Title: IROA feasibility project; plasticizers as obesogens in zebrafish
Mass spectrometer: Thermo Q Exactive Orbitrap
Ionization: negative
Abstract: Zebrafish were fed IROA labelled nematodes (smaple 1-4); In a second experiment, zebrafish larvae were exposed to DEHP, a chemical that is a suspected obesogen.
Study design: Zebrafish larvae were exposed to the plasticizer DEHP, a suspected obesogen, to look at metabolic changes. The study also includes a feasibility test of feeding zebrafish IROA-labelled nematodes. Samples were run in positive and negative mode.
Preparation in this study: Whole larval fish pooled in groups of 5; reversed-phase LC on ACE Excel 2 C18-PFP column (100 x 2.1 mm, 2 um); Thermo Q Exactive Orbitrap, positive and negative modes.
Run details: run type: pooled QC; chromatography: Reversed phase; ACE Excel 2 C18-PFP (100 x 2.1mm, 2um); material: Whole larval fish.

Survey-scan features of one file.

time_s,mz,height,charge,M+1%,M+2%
458,155.071,1.2e4,-,-,-
458,177.078,1.2e4,-,-,-
458,112.051,1.1e4,-,-,-
458,164.047,4.8e4,-,-,-
458,154.062,3.8e4,-,-,-
458,497.160,3.2e4,-,-,-
458,156.041,2.7e4,-,-,-
458,253.111,2.7e4,-,-,-
458,273.083,2.4e4,-,-,-
458,149.046,2.3e4,-,-,-
458,118.041,1.8e4,-,-,-
458,302.090,1.8e4,-,-,-
458,201.077,1.8e4,-,-,-
458,326.060,1.7e4,-,-,-
458,334.047,1.6e4,-,-,-
458,228.082,1.4e4,-,-,-
459,432.173,7.9e4,1,22,-
459,134.036,6.3e4,-,-,-
459,148.051,6.0e4,-,-,-
459,295.049,5.7e4,-,-,-
459,182.057,4.2e4,-,-,-
459,95.025,4.0e4,-,-,-
459,194.056,3.8e4,-,-,-
459,117.019,3.8e4,-,-,-
459,131.036,3.7e4,-,-,-
459,161.046,3.4e4,-,-,-
459,150.031,3.2e4,-,-,-
459,94.980,2.9e4,-,-,-
459,187.036,2.8e4,-,-,-
459,434.185,2.7e4,-,-,-
459,304.077,2.7e4,-,-,-
459,131.999,2.6e4,-,-,-
459,151.062,2.6e4,-,-,-
459,139.051,2.5e4,-,-,-
459,116.025,2.3e4,-,-,-
459,187.061,2.2e4,-,-,-
459,189.077,2.1e4,-,-,-
459,191.020,2.1e4,-,-,-
459,130.051,1.3e4,-,-,-
459,412.204,6.0e4,-,-,-
459,124.051,5.5e4,-,-,-
459,326.096,5.2e4,-,-,-
459,171.041,5.1e4,-,-,-
459,126.031,4.5e4,-,-,-
459,163.063,4.2e4,-,-,-
459,107.036,3.7e4,-,-,-
459,179.057,2.7e4,-,-,-
459,75.030,2.5e4,-,-,-
459,459.185,1.9e4,-,-,-
459,504.179,1.7e4,-,-,-
459,511.198,9.8e4,1,47,-
459,118.998,4.2e4,-,-,-
459,169.126,3.5e4,-,-,-
459,121.052,2.6e4,-,-,-
459,142.015,1.5e4,-,-,-
459,690.271,1.5e4,-,-,-
459,145.085,1.5e4,-,-,-
459,220.083,1.1e4,-,-,-
459,74.015,1.0e4,-,-,-
459,680.317,7.9e4,1,59,101
459,140.047,6.3e4,-,-,-
459,427.239,6.1e4,-,-,-
459,76.030,5.1e4,-,-,-
459,672.301,4.4e4,-,-,-
459,213.788,4.4e4,-,-,-
459,206.409,4.3e4,-,-,-
459,152.100,4.2e4,-,-,-
459,673.303,3.9e4,-,-,-
459,334.079,3.9e4,-,-,-
459,271.141,3.6e4,-,-,-
459,162.112,3.1e4,-,-,-
459,228.099,3.1e4,-,-,-
459,222.097,1.2e4,-,-,-
459,671.285,1.2e4,-,-,-
459,252.093,7.4e4,-,-,-
459,116.035,7.1e4,-,-,-
459,688.338,6.9e4,-,-,-
459,121.030,5.8e4,-,-,-
459,666.283,5.4e4,-,-,-
459,133.014,5.4e4,-,-,-
459,230.114,4.4e4,-,-,-
459,310.107,3.7e4,-,-,-
459,417.205,3.7e4,-,-,-
459,236.102,3.3e4,-,-,-
459,259.121,3.1e4,-,-,-
459,903.395,1.3e4,-,-,-
459,742.294,1.2e4,-,-,-
459,199.006,1.2e4,-,-,-
459,181.014,1.2e4,-,-,-
460,168.041,3.4e4,-,-,-
460,360.049,2.8e4,-,-,-
460,249.092,1.4e4,-,-,-
460,197.092,1.0e4,-,-,-
460,136.051,7.8e4,-,-,-
460,312.095,6.0e4,-,-,-
460,180.041,4.4e4,-,-,-
460,175.062,4.0e4,-,-,-
460,449.221,2.9e4,-,-,-
460,201.968,1.7e4,-,-,-
460,911.406,1.7e4,-,-,-
460,519.215,7.7e4,-,-,-
460,274.075,7.2e4,-,-,-
460,110.036,4.3e4,-,-,-
460,176.046,2.2e4,-,-,-
460,742.284,1.1e4,-,-,-
460,102.019,3.2e4,-,-,-
460,388.067,2.1e4,-,-,-
460,284.111,1.8e4,-,-,-
460,193.073,1.7e4,-,-,-
460,333.040,1.7e4,-,-,-
460,518.212,1.5e4,-,-,-
460,167.058,1.5e4,-,-,-
460,343.074,2.5e4,-,-,-
460,284.096,2.0e4,-,-,-
460,509.186,1.7e4,-,-,-
460,581.185,1.4e4,-,-,-
460,162.031,1.3e4,-,-,-
460,171.067,1.2e4,-,-,-
460,161.082,1.2e4,-,-,-
460,157.062,1.2e4,-,-,-
460,228.960,1.1e4,-,-,-
460,177.042,1.1e4,-,-,-
461,299.097,6.0e4,-,-,-
461,112.999,5.1e4,-,-,-
461,334.047,2.0e4,-,-,-
461,191.057,1.6e4,-,-,-
461,199.981,1.5e4,-,-,-
461,173.056,1.3e4,-,-,-
461,146.946,1.3e4,-,-,-
461,349.092,1.2e4,-,-,-
461,184.036,1.1e4,-,-,-
461,298.080,1.0e4,-,-,-
461,162.067,1.0e4,-,-,-
461,225.062,1.0e4,-,-,-
461,412.064,3.7e4,-,-,-
461,119.947,3.5e4,-,-,-
461,153.076,2.1e4,-,-,-
461,340.066,1.6e4,-,-,-
461,144.992,1.5e4,-,-,-
461,88.965,1.5e4,-,-,-
461,128.010,1.3e4,-,-,-
461,320.073,1.1e4,-,-,-
461,184.072,1.1e4,-,-,-
461,135.020,1.5e4,-,-,-
461,418.081,1.3e4,-,-,-
461,131.046,1.2e4,-,-,-
461,112.040,1.0e4,-,-,-
461,80.025,1.0e4,-,-,-
462,152.978,3.7e4,-,-,-
462,89.024,3.0e4,-,-,-
462,154.974,1.4e4,-,-,-
462,232.979,1.2e4,-,-,-
462,84.990,5.3e4,-,-,-
462,133.041,1.1e4,-,-,-
462,172.940,2.5e4,-,-,-
462,120.020,1.3e4,-,-,-
462,180.923,1.1e4,-,-,-
462,171.002,1.0e4,-,-,-
462,218.946,4.8e4,-,-,-
462,103.014,3.1e4,-,-,-
462,240.928,2.2e4,-,-,-
462,114.936,1.5e4,-,-,-
463,89.009,1.4e4,-,-,-
463,262.128,1.5e4,-,-,-
463,87.019,1.1e4,-,-,-
463,92.025,5.7e4,-,-,-
464,188.913,1.1e4,-,-,-
465,225.007,1.2e4,-,-,-
466,312.942,1.5e4,-,-,-
466,88.966,1.4e4,-,-,-
466,90.992,2.7e4,-,-,-
466,84.028,1.4e4,-,-,-
467,99.020,4.3e4,-,-,-
467,128.959,1.4e4,-,-,-
467,96.009,2.3e4,-,-,-
467,262.935,2.0e4,-,-,-
467,83.036,1.3e4,-,-,-
467,198.936,5.9e4,-,-,-
468,131.071,3.3e4,-,-,-
469,102.019,2.4e4,-,-,-
469,98.036,1.3e4,-,-,-
469,92.025,5.7e4,-,-,-
470,91.025,1.1e4,-,-,-
471,72.992,6.7e4,-,-,-
471,96.960,3.6e4,-,-,-
471,91.030,1.6e4,-,-,-
471,271.068,1.2e4,-,-,-
472,159.066,4.7e4,-,-,-
472,92.025,4.7e4,-,-,-
473,92.007,6.3e4,-,-,-
473,78.958,1.6e4,-,-,-
473,136.909,1.0e4,-,-,-
474,178.978,1.8e4,-,-,-
474,214.103,1.8e4,-,-,-
474,102.949,1.4e4,-,-,-
474,92.928,1.4e4,-,-,-
474,219.893,1.3e4,-,-,-
474,126.881,1.2e4,-,-,-
474,164.836,1.1e4,-,-,-
474,104.954,3.8e4,-,-,-
474,230.955,1.3e4,-,-,-
474,242.098,1.1e4,-,-,-
475,96.960,3.6e4,-,-,-
475,112.989,3.0e4,-,-,-
475,95.025,2.6e4,-,-,-
476,137.024,1.4e4,-,-,-
476,198.894,1.1e4,-,-,-
476,226.966,1.0e4,-,-,-
477,188.994,1.1e4,-,-,-
478,72.992,4.5e4,-,-,-
479,359.098,1.2e4,-,-,-
479,92.025,4.5e4,-,-,-
480,72.992,5.0e4,-,-,-
480,107.044,1.3e4,-,-,-
480,112.999,4.3e4,-,-,-
481,92.025,3.4e4,-,-,-
481,96.009,1.5e4,-,-,-
481,95.025,2.7e4,-,-,-
482,92.025,3.8e4,-,-,-
482,245.093,2.2e4,-,-,-
483,72.992,4.7e4,-,-,-
483,227.132,2.2e4,-,-,-
483,95.025,2.2e4,-,-,-
484,130.984,1.1e4,-,-,-
484,440.888,1.3e4,-,-,-
485,259.877,1.0e4,-,-,-
486,226.928,1.5e4,-,-,-
486,168.989,3.9e4,-,-,-
486,78.958,1.6e4,-,-,-
486,97.040,2.6e4,-,-,-
486,96.009,1.4e4,-,-,-
486,212.979,3.6e4,-,-,-
487,112.999,3.8e4,-,-,-
487,92.025,3.6e4,1,4,-
487,203.092,1.1e4,-,-,-
488,286.088,1.6e4,-,-,-
488,215.082,4.5e4,1,12,-
488,294.108,3.1e4,-,-,-
488,225.117,1.5e4,-,-,-
488,356.078,1.1e4,-,-,-
489,219.893,1.5e4,-,-,-
489,231.932,1.5e4,-,-,-
491,96.009,1.1e4,-,-,-
492,243.946,1.1e4,-,-,-
493,190.991,8.3e4,2,21,-
493,136.932,1.1e4,-,-,-
494,173.009,6.9e4,-,-,-
494,72.992,3.2e4,-,-,-
494,323.044,1.6e4,-,-,-
494,399.079,1.5e4,-,-,-
494,391.032,1.4e4,-,-,-
495,186.113,1.9e4,-,-,-
495,96.009,1.1e4,-,-,-
496,229.098,6.2e4,1,17,-
496,232.117,1.2e4,-,-,-
496,95.025,2.4e4,-,-,-
496,240.136,2.3e4,-,-,-
496,82.029,1.5e4,-,-,-
496,98.024,2.8e4,-,-,-
496,130.966,1.2e4,-,-,-
497,92.025,3.4e4,-,-,-
498,75.008,2.5e4,-,-,-
498,78.958,1.4e4,-,-,-
499,248.960,6.3e4,1,3,-
500,72.992,2.8e4,-,-,-
500,96.960,3.7e4,-,-,-
500,229.139,1.2e4,-,-,-
500,92.025,3.2e4,-,-,-
501,247.119,1.9e4,-,-,-
501,90.981,1.1e4,-,-,-
501,372.902,1.7e4,-,-,-
501,90.009,1.0e4,-,-,-
502,446.906,1.5e4,-,-,-
502,100.003,4.3e4,-,-,-
502,96.960,3.3e4,-,-,-
502,112.998,3.8e4,-,-,-
502,92.025,2.9e4,-,-,-
503,176.952,1.4e4,-,-,-
503,378.919,2.6e4,-,-,-
504,229.098,1.7e4,-,-,-
504,232.915,2.0e4,-,-,-
504,273.087,1.4e4,-,-,-
506,112.999,4.0e4,-,-,-
506,391.032,2.8e4,1,16,-
506,198.894,1.1e4,-,-,-
506,310.930,5.0e4,-,-,-
506,287.103,1.3e4,-,-,-
506,92.025,3.0e4,-,-,-
508,316.946,2.3e4,-,-,-
508,238.931,1.4e4,-,-,-
508,304.914,5.4e4,-,-,-
508,258.916,1.3e4,-,-,-
508,384.936,1.1e4,-,-,-
508,305.096,1.6e4,-,-,-
509,129.976,4.4e4,-,-,-
509,100.004,4.8e4,-,-,-
509,140.986,3.6e4,-,-,-
509,146.966,2.4e4,-,-,-
509,170.943,1.8e4,-,-,-
509,187.097,1.8e4,-,-,-
509,78.958,1.4e4,-,-,-
509,135.971,1.3e4,-,-,-
509,159.067,1.2e4,-,-,-
509,132.057,1.0e4,-,-,-
510,158.979,7.7e4,-,-,-
510,92.007,6.5e4,-,-,-
510,170.871,5.7e4,-,-,-
510,164.836,5.7e4,-,-,-
510,164.957,5.2e4,-,-,-
510,178.949,4.9e4,-,-,-
510,166.924,4.4e4,-,-,-
510,172.868,3.5e4,-,-,-
510,126.881,3.2e4,-,-,-
510,164.047,2.6e4,-,-,-
510,128.878,2.6e4,-,-,-
510,89.024,2.4e4,-,-,-
510,170.833,2.4e4,-,-,-
510,312.023,1.8e4,-,-,-
510,154.974,1.7e4,-,-,-
510,180.900,1.7e4,-,-,-
510,171.066,1.6e4,-,-,-
510,228.994,1.3e4,-,-,-
510,150.067,1.1e4,-,-,-
510,128.010,1.0e4,-,-,-
510,452.010,1.9e4,-,-,-
510,157.026,1.4e4,-,-,-
510,361.224,1.4e4,-,-,-
510,292.037,4.1e4,-,-,-
510,390.040,3.0e4,-,-,-
510,352.040,2.3e4,-,-,-
510,232.448,8.2e4,-,-,-
510,330.059,2.9e4,-,-,-
510,384.022,9.5e4,-,-,-
510,257.934,5.3e4,-,-,-
510,132.030,2.9e4,-,-,-
510,157.801,2.6e4,-,-,-
511,549.126,6.4e4,-,-,-
511,531.117,3.5e4,-,-,-
511,91.006,1.5e4,-,-,-
511,72.008,1.2e4,-,-,-
511,344.058,8.8e4,-,-,-
511,503.121,5.6e4,-,-,-
511,510.140,1.8e4,-,-,-
511,159.006,5.9e4,-,-,-
511,362.040,5.2e4,-,-,-
511,241.962,6.1e4,-,-,-
511,525.101,4.2e4,-,-,-
511,764.213,1.8e4,-,-,-
511,758.186,4.9e4,-,-,-
512,390.040,3.1e4,-,-,-
512,452.010,2.0e4,-,-,-
512,131.036,1.6e4,-,-,-
512,132.057,1.3e4,-,-,-
512,164.836,4.8e4,-,-,-
512,170.871,3.9e4,-,-,-
512,175.097,2.8e4,-,-,-
512,126.881,2.6e4,-,-,-
512,172.868,2.6e4,-,-,-
512,128.878,2.1e4,-,-,-
512,134.036,2.0e4,-,-,-
512,312.023,1.9e4,-,-,-
512,168.836,1.6e4,-,-,-
512,128.010,1.4e4,-,-,-
512,154.974,1.3e4,-,-,-
513,93.008,3.2e4,-,-,-
513,152.978,3.1e4,-,-,-
513,197.963,2.8e4,-,-,-
513,72.992,2.1e4,-,-,-
513,75.008,1.6e4,-,-,-
513,130.041,1.4e4,-,-,-
513,94.980,1.3e4,-,-,-
513,155.046,1.3e4,-,-,-
513,123.902,1.2e4,-,-,-
513,129.030,1.1e4,-,-,-
513,91.030,1.0e4,-,-,-
513,188.933,1.0e4,-,-,-
513,164.957,5.5e4,-,-,-
513,121.030,4.9e4,-,-,-
513,156.975,4.3e4,-,-,-
513,178.949,4.3e4,-,-,-
513,166.924,3.6e4,-,-,-
513,87.008,3.0e4,-,-,-
513,119.947,3.0e4,-,-,-
513,92.025,2.9e4,-,-,-
513,361.224,2.5e4,1,22,-
513,89.024,2.2e4,-,-,-
513,110.970,2.1e4,-,-,-
513,218.946,2.0e4,-,-,-
513,89.991,2.0e4,-,-,-
513,108.020,1.9e4,-,-,-
513,110.036,1.8e4,-,-,-
513,83.036,1.3e4,-,-,-
513,172.941,1.3e4,-,-,-
513,92.928,1.3e4,-,-,-
513,166.062,1.2e4,-,-,-
513,119.025,1.1e4,-,-,-
513,155.991,1.1e4,-,-,-
513,138.031,1.1e4,-,-,-
513,220.939,1.1e4,-,-,-
513,84.990,2.4e4,-,-,-
